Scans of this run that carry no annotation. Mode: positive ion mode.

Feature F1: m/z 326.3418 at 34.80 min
• mz[97.107]=4
• mz[127.112]=3
• mz[143.023]=6
• mz[155.169]=12
• mz[163.179]=5
• mz[164.211]=9
• mz[172.172]=12
• mz[175.215]=9
• mz[178.964]=6
• mz[183.180]=12
• mz[184.238]=3
• mz[186.192]=8
• mz[191.184]=6
• mz[196.212]=3
• mz[197.106]=7
• mz[217.275]=7
• mz[219.155]=4
• mz[228.212]=11
• mz[241.279]=8
• mz[244.017]=3
• mz[250.028]=7
• mz[251.084]=100
• mz[256.239]=9
• mz[265.005]=5
• mz[266.030]=26
• mz[267.152]=7
• mz[269.143]=3
• mz[271.257]=3
• mz[273.319]=7
• mz[281.203]=5
• mz[284.287]=13
• mz[288.981]=4
• mz[290.728]=21
• mz[294.719]=4
• mz[297.280]=8
• mz[302.048]=5

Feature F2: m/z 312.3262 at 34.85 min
• mz[83.088]=7
• mz[84.964]=10
• mz[97.107]=11
• mz[107.005]=5
• mz[111.035]=22
• mz[143.061]=9
• mz[145.106]=11
• mz[165.042]=10
• mz[171.152]=18
• mz[181.062]=33
• mz[198.186]=27
• mz[200.133]=19
• mz[201.165]=17
• mz[203.159]=6
• mz[205.120]=38
• mz[217.265]=26
• mz[239.223]=20
• mz[240.167]=38
• mz[253.123]=55
• mz[255.847]=5
• mz[257.267]=100
• mz[258.157]=10
• mz[277.175]=37
• mz[278.268]=8
• mz[281.173]=31
• mz[285.246]=8
• mz[296.266]=48
• mz[297.260]=6
• mz[299.186]=7

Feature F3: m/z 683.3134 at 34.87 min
• mz[111.128]=3
• mz[121.898]=3
• mz[145.867]=3
• mz[196.922]=3
• mz[252.268]=14
• mz[253.274]=4
• mz[264.268]=100
• mz[265.272]=21
• mz[282.280]=13
• mz[292.709]=3
• mz[325.019]=3
• mz[340.654]=4
• mz[681.120]=3

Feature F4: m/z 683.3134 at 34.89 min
• mz[256.282]=4
• mz[264.229]=64
• mz[265.146]=5
• mz[309.334]=7
• mz[361.261]=2
• mz[429.067]=3
• mz[491.596]=2
• mz[494.442]=2
• mz[503.586]=27
• mz[504.686]=10
• mz[520.653]=22
• mz[521.541]=9
• mz[533.907]=2
• mz[536.567]=4
• mz[563.612]=8
• mz[585.724]=3
• mz[597.269]=4
• mz[607.378]=2
• mz[629.661]=3
• mz[640.586]=2
• mz[647.350]=3
• mz[665.142]=16
• mz[666.349]=100

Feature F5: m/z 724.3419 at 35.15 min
• mz[177.024]=25
• mz[183.887]=33
• mz[261.213]=43
• mz[311.323]=27
• mz[325.174]=16
• mz[354.196]=18
• mz[361.410]=65
• mz[377.315]=17
• mz[389.422]=29
• mz[415.443]=13
• mz[416.275]=14
• mz[442.484]=20
• mz[454.394]=15
• mz[476.455]=17
• mz[481.339]=13
• mz[494.352]=16
• mz[535.484]=29
• mz[599.703]=47
• mz[600.703]=37
• mz[603.820]=16
• mz[613.451]=15
• mz[625.684]=100
• mz[626.794]=48
• mz[637.547]=45
• mz[643.781]=18
• mz[654.045]=15
• mz[661.717]=38
• mz[663.567]=20
• mz[664.915]=35
• mz[665.950]=39
• mz[666.698]=16
• mz[681.148]=29
• mz[689.838]=15
• mz[705.810]=14
• mz[706.781]=87
• mz[707.512]=23

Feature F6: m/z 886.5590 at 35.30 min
• mz[255.823]=8
• mz[309.277]=2
• mz[364.683]=2
• mz[458.453]=3
• mz[485.332]=53
• mz[487.067]=3
• mz[505.241]=3
• mz[509.356]=100
• mz[604.501]=5
• mz[606.668]=8
• mz[622.704]=5
• mz[626.713]=7
• mz[631.258]=3
• mz[635.547]=3
• mz[685.843]=5
• mz[689.372]=7
• mz[701.765]=8
• mz[703.679]=4
• mz[723.718]=6
• mz[724.694]=2
• mz[768.750]=2
• mz[780.769]=3
• mz[789.779]=3
• mz[798.761]=6
• mz[801.259]=10
• mz[810.677]=4
• mz[825.712]=4
• mz[826.677]=2
• mz[827.782]=9
• mz[828.596]=8
• mz[833.635]=3
• mz[844.453]=7
• mz[851.351]=3
• mz[868.967]=26
• mz[869.690]=7

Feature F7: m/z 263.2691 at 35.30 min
• mz[119.998]=3
• mz[123.093]=3
• mz[127.040]=3
• mz[132.138]=100
• mz[157.954]=3
• mz[175.117]=4
• mz[195.983]=3
• mz[207.924]=3
• mz[245.228]=4

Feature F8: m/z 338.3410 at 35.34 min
• mz[82.969]=4
• mz[124.025]=4
• mz[125.073]=7
• mz[137.116]=3
• mz[149.017]=2
• mz[151.154]=18
• mz[152.181]=13
• mz[154.042]=14
• mz[182.183]=13
• mz[189.234]=4
• mz[205.116]=10
• mz[207.061]=8
• mz[221.158]=7
• mz[223.162]=22
• mz[226.279]=9
• mz[233.180]=19
• mz[235.204]=3
• mz[237.200]=11
• mz[240.256]=7
• mz[253.210]=4
• mz[264.041]=9
• mz[265.259]=11
• mz[275.211]=3
• mz[278.183]=21
• mz[279.279]=16
• mz[282.243]=6
• mz[293.164]=6
• mz[302.308]=10
• mz[303.337]=17
• mz[320.335]=100
• mz[321.364]=22

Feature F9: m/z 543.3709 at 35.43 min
• mz[173.069]=8
• mz[179.212]=5
• mz[191.178]=4
• mz[196.098]=6
• mz[277.145]=6
• mz[292.259]=5
• mz[295.309]=5
• mz[309.227]=8
• mz[319.318]=5
• mz[355.335]=6
• mz[371.404]=7
• mz[387.475]=7
• mz[407.413]=11
• mz[411.501]=9
• mz[423.461]=11
• mz[426.340]=6
• mz[432.322]=5
• mz[450.442]=13
• mz[469.486]=12
• mz[477.185]=6
• mz[480.440]=8
• mz[482.669]=13
• mz[483.458]=14
• mz[485.557]=10
• mz[487.515]=22
• mz[495.292]=7
• mz[496.455]=28
• mz[497.557]=11
• mz[498.908]=9
• mz[507.805]=14
• mz[508.471]=73
• mz[509.571]=6
• mz[522.069]=10
• mz[524.744]=21
• mz[525.519]=100
• mz[526.481]=100

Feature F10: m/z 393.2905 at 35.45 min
• mz[95.073]=6
• mz[97.058]=7
• mz[109.097]=8
• mz[123.056]=14
• mz[125.066]=4
• mz[127.102]=5
• mz[137.007]=4
• mz[149.157]=21
• mz[150.112]=23
• mz[151.050]=20
• mz[155.008]=17
• mz[165.213]=9
• mz[169.039]=7
• mz[193.214]=4
• mz[207.185]=5
• mz[221.268]=5
• mz[225.253]=4
• mz[231.181]=5
• mz[241.216]=4
• mz[249.122]=4
• mz[253.182]=9
• mz[262.194]=9
• mz[263.287]=8
• mz[280.222]=12
• mz[281.226]=36
• mz[309.274]=49
• mz[329.358]=3
• mz[331.390]=6
• mz[333.375]=6
• mz[335.369]=12
• mz[337.303]=4
• mz[349.250]=6
• mz[357.411]=6
• mz[375.418]=100
• mz[376.413]=33
• mz[384.899]=6

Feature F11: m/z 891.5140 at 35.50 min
• mz[295.960]=3
• mz[385.438]=3
• mz[407.389]=15
• mz[409.316]=8
• mz[505.328]=100
• mz[506.542]=5
• mz[507.349]=85
• mz[511.213]=2
• mz[512.366]=3
• mz[537.189]=2
• mz[696.762]=3
• mz[757.745]=5
• mz[761.437]=2
• mz[804.734]=5
• mz[806.840]=4
• mz[807.624]=5
• mz[831.114]=2
• mz[846.363]=3
• mz[848.773]=4
• mz[873.575]=8

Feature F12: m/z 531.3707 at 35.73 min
• mz[153.114]=5
• mz[179.190]=5
• mz[235.090]=23
• mz[237.234]=7
• mz[240.255]=7
• mz[246.254]=10
• mz[267.194]=6
• mz[288.167]=7
• mz[291.288]=12
• mz[335.255]=9
• mz[341.091]=14
• mz[359.369]=4
• mz[381.032]=8
• mz[389.434]=11
• mz[395.409]=10
• mz[397.334]=4
• mz[411.134]=16
• mz[417.457]=13
• mz[419.431]=11
• mz[429.365]=11
• mz[446.225]=18
• mz[455.485]=6
• mz[457.430]=7
• mz[467.499]=4
• mz[471.406]=59
• mz[473.515]=81
• mz[475.441]=13
• mz[481.727]=9
• mz[485.463]=16
• mz[488.452]=4
• mz[491.301]=6
• mz[495.520]=10
• mz[496.575]=4
• mz[498.755]=7
• mz[513.563]=100
• mz[514.571]=25

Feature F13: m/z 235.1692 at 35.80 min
• mz[118.159]=100
• mz[123.104]=11
• mz[137.025]=11
• mz[147.084]=6
• mz[165.117]=8
• mz[175.081]=6
• mz[177.152]=4
• mz[179.103]=47
• mz[188.947]=13
• mz[193.061]=31
• mz[207.203]=30

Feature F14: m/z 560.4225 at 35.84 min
• mz[141.951]=4
• mz[191.185]=10
• mz[207.226]=5
• mz[215.202]=10
• mz[254.219]=11
• mz[263.333]=5
• mz[268.301]=8
• mz[273.143]=15
• mz[296.042]=8
• mz[311.257]=8
• mz[349.415]=5
• mz[371.434]=10
• mz[399.413]=17
• mz[415.504]=13
• mz[417.312]=9
• mz[441.467]=40
• mz[455.087]=9
• mz[473.453]=100
• mz[475.253]=7
• mz[482.961]=6
• mz[488.841]=5
• mz[497.506]=4
• mz[501.509]=42
• mz[502.425]=15
• mz[504.561]=11
• mz[515.567]=17
• mz[517.477]=6
• mz[525.548]=20
• mz[528.440]=11
• mz[530.670]=4
• mz[532.718]=7
• mz[535.425]=11
• mz[541.911]=42
• mz[542.648]=66
• mz[543.666]=40
• mz[551.869]=5

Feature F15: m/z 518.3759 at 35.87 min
• mz[361.192]=68
• mz[417.255]=100
• mz[473.317]=50

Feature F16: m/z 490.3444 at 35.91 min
• mz[127.001]=7
• mz[171.108]=5
• mz[178.034]=12
• mz[187.084]=7
• mz[191.100]=6
• mz[264.329]=13
• mz[268.260]=6
• mz[276.254]=3
• mz[309.346]=23
• mz[327.282]=5
• mz[345.327]=6
• mz[352.730]=7
• mz[362.308]=10
• mz[395.275]=9
• mz[402.084]=3
• mz[405.078]=7
• mz[418.493]=9
• mz[420.498]=5
• mz[430.674]=6
• mz[437.327]=3
• mz[444.417]=4
• mz[445.469]=3
• mz[446.533]=23
• mz[447.461]=9
• mz[449.415]=6
• mz[453.162]=8
• mz[454.721]=11
• mz[455.340]=22
• mz[456.450]=6
• mz[462.545]=3
• mz[464.245]=13
• mz[472.567]=100
• mz[473.488]=81
• mz[475.515]=4
• mz[480.785]=19
• mz[482.059]=21

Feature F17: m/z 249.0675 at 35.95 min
• mz[118.062]=14
• mz[132.063]=100
• mz[145.156]=3
• mz[147.126]=2
• mz[160.089]=4
• mz[161.099]=5
• mz[176.130]=8
• mz[231.126]=17

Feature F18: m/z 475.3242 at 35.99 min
• mz[306.134]=3
• mz[307.135]=3
• mz[361.192]=11
• mz[362.196]=69
• mz[363.199]=100
• mz[418.258]=27
• mz[419.261]=93
• mz[475.324]=21

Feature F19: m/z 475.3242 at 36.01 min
• mz[362.260]=7
• mz[363.263]=10
• mz[417.340]=4
• mz[418.332]=40
• mz[419.317]=100

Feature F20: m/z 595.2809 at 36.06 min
• mz[151.082]=3
• mz[203.135]=2
• mz[322.015]=35
• mz[423.448]=3
• mz[503.374]=4
• mz[510.548]=3
• mz[535.380]=12
• mz[537.415]=2
• mz[539.249]=4
• mz[550.569]=5
• mz[551.544]=5
• mz[575.543]=2
• mz[576.870]=5
• mz[577.702]=24
• mz[578.339]=100

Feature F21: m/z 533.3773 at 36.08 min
• mz[181.186]=4
• mz[210.209]=4
• mz[245.204]=3
• mz[265.192]=5
• mz[283.234]=5
• mz[311.042]=5
• mz[313.302]=4
• mz[367.238]=3
• mz[401.390]=2
• mz[417.360]=9
• mz[420.340]=2
• mz[451.454]=5
• mz[472.930]=14
• mz[473.543]=100
• mz[474.532]=42
• mz[489.819]=5
• mz[497.549]=6
• mz[503.740]=4
• mz[515.564]=63
• mz[516.554]=8
• mz[525.107]=11

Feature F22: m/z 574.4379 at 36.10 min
• mz[121.044]=8
• mz[158.044]=8
• mz[163.108]=16
• mz[206.107]=20
• mz[238.247]=9
• mz[267.099]=11
• mz[293.267]=15
• mz[313.339]=40
• mz[318.142]=10
• mz[332.933]=12
• mz[341.340]=10
• mz[349.342]=8
• mz[411.246]=10
• mz[443.417]=28
• mz[447.524]=10
• mz[456.719]=8
• mz[462.670]=10
• mz[473.533]=17
• mz[474.660]=24
• mz[476.360]=8
• mz[477.444]=8
• mz[489.402]=43
• mz[503.519]=12
• mz[511.554]=9
• mz[513.707]=10
• mz[515.630]=36
• mz[516.491]=51
• mz[521.184]=13
• mz[529.545]=21
• mz[530.202]=8
• mz[532.524]=10
• mz[539.540]=23
• mz[555.565]=30
• mz[556.729]=100
• mz[557.758]=41
• mz[565.426]=41

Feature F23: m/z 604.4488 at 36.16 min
• mz[132.089]=100
• mz[146.086]=5
• mz[165.131]=3
• mz[166.000]=5
• mz[223.235]=7
• mz[249.253]=13
• mz[265.308]=9
• mz[286.284]=3
• mz[306.937]=6
• mz[342.214]=7
• mz[351.430]=9
• mz[376.743]=7
• mz[396.708]=5
• mz[428.285]=3
• mz[441.441]=8
• mz[443.457]=7
• mz[469.525]=3
• mz[473.545]=44
• mz[502.491]=7
• mz[506.945]=8
• mz[512.676]=9
• mz[519.187]=6
• mz[536.567]=3
• mz[542.572]=11
• mz[544.505]=5
• mz[545.560]=10
• mz[557.448]=6
• mz[558.689]=5
• mz[559.734]=3
• mz[561.358]=4
• mz[568.429]=20
• mz[569.488]=10
• mz[572.695]=7
• mz[586.499]=58
• mz[587.577]=23
• mz[595.591]=9

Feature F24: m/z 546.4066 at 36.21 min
• mz[306.294]=2
• mz[349.343]=2
• mz[355.417]=3
• mz[371.429]=3
• mz[388.423]=2
• mz[415.954]=2
• mz[417.275]=2
• mz[441.179]=3
• mz[473.372]=100
• mz[483.512]=3
• mz[487.521]=2
• mz[488.474]=6
• mz[490.521]=2
• mz[500.690]=3
• mz[504.451]=2
• mz[511.704]=3
• mz[515.471]=2
• mz[528.544]=18
• mz[529.457]=50

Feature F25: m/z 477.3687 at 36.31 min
• mz[137.112]=3
• mz[151.096]=8
• mz[158.128]=3
• mz[161.019]=3
• mz[164.897]=5
• mz[177.214]=11
• mz[219.063]=3
• mz[259.138]=2
• mz[268.310]=6
• mz[271.261]=5
• mz[290.342]=4
• mz[291.288]=4
• mz[293.202]=7
• mz[301.264]=3
• mz[305.324]=4
• mz[317.287]=2
• mz[330.279]=8
• mz[335.298]=6
• mz[357.215]=3
• mz[365.353]=4
• mz[377.852]=15
• mz[407.309]=5
• mz[413.413]=7
• mz[416.369]=2
• mz[417.397]=3
• mz[418.798]=8
• mz[420.402]=41
• mz[421.399]=43
• mz[425.386]=2
• mz[429.122]=3
• mz[431.511]=3
• mz[435.200]=3
• mz[441.439]=14
• mz[459.455]=100
• mz[460.367]=38
• mz[468.896]=7

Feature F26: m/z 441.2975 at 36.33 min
• mz[135.017]=6
• mz[139.127]=8
• mz[141.975]=5
• mz[185.233]=19
• mz[217.235]=6
• mz[221.174]=16
• mz[231.095]=9
• mz[269.245]=24
• mz[283.222]=11
• mz[296.306]=16
• mz[305.282]=6
• mz[307.145]=7
• mz[311.277]=8
• mz[315.283]=40
• mz[339.197]=8
• mz[354.274]=11
• mz[355.308]=6
• mz[356.400]=42
• mz[357.306]=16
• mz[361.109]=8
• mz[371.343]=14
• mz[381.366]=48
• mz[382.430]=7
• mz[383.413]=19
• mz[384.424]=6
• mz[385.275]=15
• mz[387.375]=13
• mz[394.344]=7
• mz[395.341]=16
• mz[396.457]=13
• mz[397.335]=18
• mz[398.155]=9
• mz[399.256]=6
• mz[405.456]=10
• mz[413.462]=8
• mz[424.443]=100

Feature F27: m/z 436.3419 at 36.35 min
• mz[151.143]=2
• mz[167.056]=2
• mz[377.447]=3
• mz[390.012]=3
• mz[391.398]=100
• mz[418.424]=14
• mz[419.409]=64

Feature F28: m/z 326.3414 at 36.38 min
• mz[74.105]=4
• mz[87.024]=4
• mz[98.094]=7
• mz[144.120]=4
• mz[150.079]=6
• mz[152.861]=10
• mz[168.173]=5
• mz[172.133]=4
• mz[175.205]=8
• mz[183.186]=18
• mz[206.122]=24
• mz[224.772]=7
• mz[226.212]=3
• mz[241.280]=3
• mz[251.110]=100
• mz[262.958]=5
• mz[266.261]=10
• mz[268.103]=6
• mz[280.276]=7
• mz[284.313]=3
• mz[285.155]=13
• mz[290.880]=10
• mz[294.191]=3
• mz[305.317]=7

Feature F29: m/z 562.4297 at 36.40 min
• mz[122.982]=6
• mz[155.019]=9
• mz[170.927]=9
• mz[218.973]=11
• mz[225.200]=6
• mz[265.322]=8
• mz[322.739]=9
• mz[329.104]=15
• mz[352.377]=11
• mz[383.198]=7
• mz[392.295]=10
• mz[399.361]=9
• mz[402.363]=10
• mz[441.320]=9
• mz[443.404]=10
• mz[446.430]=9
• mz[450.258]=19
• mz[462.883]=10
• mz[467.125]=100
• mz[476.501]=18
• mz[477.360]=24
• mz[482.288]=10
• mz[488.762]=7
• mz[501.604]=10
• mz[503.435]=8
• mz[506.493]=22
• mz[513.561]=9
• mz[521.354]=6
• mz[526.822]=10
• mz[527.492]=10
• mz[530.553]=7
• mz[533.216]=7
• mz[544.374]=66
• mz[545.449]=52
• mz[546.488]=7
• mz[553.939]=18

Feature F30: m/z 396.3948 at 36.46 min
• mz[93.027]=3
• mz[97.058]=9
• mz[109.082]=7
• mz[111.032]=8
• mz[124.028]=5
• mz[127.069]=3
• mz[130.054]=3
• mz[152.098]=3
• mz[161.075]=4
• mz[166.172]=3
• mz[167.087]=3
• mz[192.169]=4
• mz[195.113]=2
• mz[207.116]=3
• mz[238.160]=4
• mz[244.052]=3
• mz[246.928]=6
• mz[251.254]=2
• mz[284.941]=5
• mz[298.325]=5
• mz[309.248]=6
• mz[310.682]=13
• mz[313.262]=4
• mz[315.274]=3
• mz[331.342]=5
• mz[335.352]=3
• mz[336.324]=18
• mz[337.343]=11
• mz[338.288]=12
• mz[347.393]=4
• mz[352.270]=5
• mz[361.327]=5
• mz[368.456]=7
• mz[376.726]=4
• mz[378.422]=100
• mz[379.429]=40

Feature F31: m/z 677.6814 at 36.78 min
• mz[304.313]=3
• mz[321.356]=2
• mz[322.298]=8
• mz[323.349]=3
• mz[338.343]=50
• mz[339.355]=100
• mz[340.337]=53
• mz[659.664]=3
• mz[661.474]=3
• mz[669.116]=2

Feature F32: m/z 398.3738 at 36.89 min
• mz[110.948]=2
• mz[114.103]=5
• mz[128.083]=19
• mz[129.068]=11
• mz[139.045]=2
• mz[180.125]=7
• mz[185.145]=4
• mz[211.208]=4
• mz[214.262]=2
• mz[216.238]=2
• mz[255.222]=4
• mz[270.325]=5
• mz[299.356]=60
• mz[314.382]=3
• mz[321.303]=14
• mz[337.201]=2
• mz[341.249]=8
• mz[353.367]=4
• mz[363.374]=4
• mz[365.226]=6
• mz[380.406]=100
• mz[381.443]=50
• mz[382.372]=6
• mz[388.122]=3
• mz[390.764]=9

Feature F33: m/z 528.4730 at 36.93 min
• mz[109.044]=12
• mz[165.194]=11
• mz[240.223]=12
• mz[272.257]=14
• mz[277.196]=19
• mz[278.187]=13
• mz[283.225]=12
• mz[305.357]=11
• mz[322.999]=11
• mz[327.383]=12
• mz[343.201]=9
• mz[371.296]=19
• mz[383.412]=12
• mz[385.271]=15
• mz[387.248]=22
• mz[396.308]=13
• mz[403.333]=11
• mz[436.508]=13
• mz[437.482]=14
• mz[441.404]=18
• mz[443.285]=28
• mz[446.283]=19
• mz[454.427]=11
• mz[463.458]=9
• mz[468.440]=33
• mz[470.522]=33
• mz[472.442]=16
• mz[474.092]=18
• mz[492.589]=34
• mz[496.693]=34
• mz[500.423]=22
• mz[510.472]=100
• mz[511.443]=39
• mz[512.217]=21
• mz[513.321]=9
• mz[519.586]=24

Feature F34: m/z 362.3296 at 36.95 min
• mz[95.132]=9
• mz[111.036]=6
• mz[119.157]=14
• mz[125.050]=3
• mz[135.021]=6
• mz[136.107]=25
• mz[137.138]=3
• mz[145.154]=7
• mz[157.103]=9
• mz[169.181]=10
• mz[172.177]=6
• mz[175.064]=17
• mz[176.127]=12
• mz[179.034]=9
• mz[189.171]=5
• mz[193.077]=4
• mz[198.201]=4
• mz[201.117]=12
• mz[203.188]=20
• mz[206.123]=6
• mz[222.256]=16
• mz[232.158]=25
• mz[248.199]=6
• mz[302.219]=10
• mz[304.112]=24
• mz[306.266]=12
• mz[325.950]=7
• mz[331.110]=22
• mz[344.310]=100

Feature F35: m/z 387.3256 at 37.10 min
• mz[121.058]=2
• mz[132.940]=3
• mz[149.055]=4
• mz[173.151]=3
• mz[189.070]=3
• mz[201.056]=59
• mz[219.013]=5
• mz[273.169]=2
• mz[284.021]=4
• mz[316.229]=2
• mz[329.289]=5
• mz[334.322]=14
• mz[352.370]=17
• mz[368.668]=5
• mz[369.347]=15
• mz[370.323]=100

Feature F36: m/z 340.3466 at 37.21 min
• mz[85.102]=2
• mz[135.157]=5
• mz[143.147]=3
• mz[149.117]=5
• mz[150.147]=4
• mz[154.959]=2
• mz[171.182]=2
• mz[172.225]=3
• mz[213.260]=4
• mz[228.278]=2
• mz[242.260]=5
• mz[252.289]=2
• mz[298.096]=4
• mz[304.374]=24
• mz[322.384]=41
• mz[323.391]=100

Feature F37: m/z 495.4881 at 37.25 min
• mz[126.927]=2
• mz[184.181]=4
• mz[208.167]=11
• mz[215.234]=2
• mz[216.165]=11
• mz[255.203]=5
• mz[257.219]=4
• mz[267.281]=4
• mz[271.259]=3
• mz[298.190]=2
• mz[320.117]=3
• mz[327.285]=11
• mz[337.157]=6
• mz[349.426]=4
• mz[351.279]=4
• mz[353.362]=6
• mz[354.940]=3
• mz[368.904]=9
• mz[378.402]=4
• mz[391.462]=5
• mz[395.240]=4
• mz[410.194]=6
• mz[422.441]=4
• mz[431.345]=2
• mz[435.415]=7
• mz[436.687]=4
• mz[437.428]=11
• mz[439.481]=4
• mz[440.664]=3
• mz[450.668]=3
• mz[477.534]=70
• mz[478.541]=100
• mz[483.514]=3

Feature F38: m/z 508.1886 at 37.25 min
• mz[140.143]=3
• mz[237.079]=100
• mz[336.362]=18
• mz[354.373]=5

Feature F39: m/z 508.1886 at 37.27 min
• mz[237.027]=48
• mz[244.119]=3
• mz[311.213]=4
• mz[354.426]=17
• mz[389.462]=2
• mz[459.173]=100
• mz[463.401]=5
• mz[490.477]=59
• mz[491.569]=17
• mz[496.446]=2

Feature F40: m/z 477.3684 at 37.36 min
• mz[125.058]=2
• mz[149.890]=2
• mz[151.127]=6
• mz[157.949]=2
• mz[163.006]=4
• mz[189.061]=6
• mz[209.131]=5
• mz[275.162]=2
• mz[285.193]=2
• mz[294.234]=2
• mz[319.332]=3
• mz[321.386]=3
• mz[323.388]=5
• mz[335.391]=3
• mz[350.421]=2
• mz[361.386]=2
• mz[367.297]=2
• mz[386.332]=2
• mz[389.445]=4
• mz[390.269]=5
• mz[392.049]=7
• mz[401.747]=4
• mz[407.908]=4
• mz[417.373]=12
• mz[419.469]=10
• mz[432.651]=3
• mz[433.516]=4
• mz[434.528]=8
• mz[441.519]=10
• mz[459.419]=100
• mz[460.396]=31

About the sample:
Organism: Homo sapiens
Mass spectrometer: LTQ Orbitrap Velos
Study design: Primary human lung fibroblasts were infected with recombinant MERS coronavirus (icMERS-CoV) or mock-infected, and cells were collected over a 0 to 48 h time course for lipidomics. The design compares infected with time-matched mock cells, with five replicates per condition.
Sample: material: primary lung fibroblasts; time: 12 h; method: lipidomics LC-MS/MS, positive mode, HSS T3, LTQ Orbitrap Velos; treatment: icMERS-CoV infection
Title: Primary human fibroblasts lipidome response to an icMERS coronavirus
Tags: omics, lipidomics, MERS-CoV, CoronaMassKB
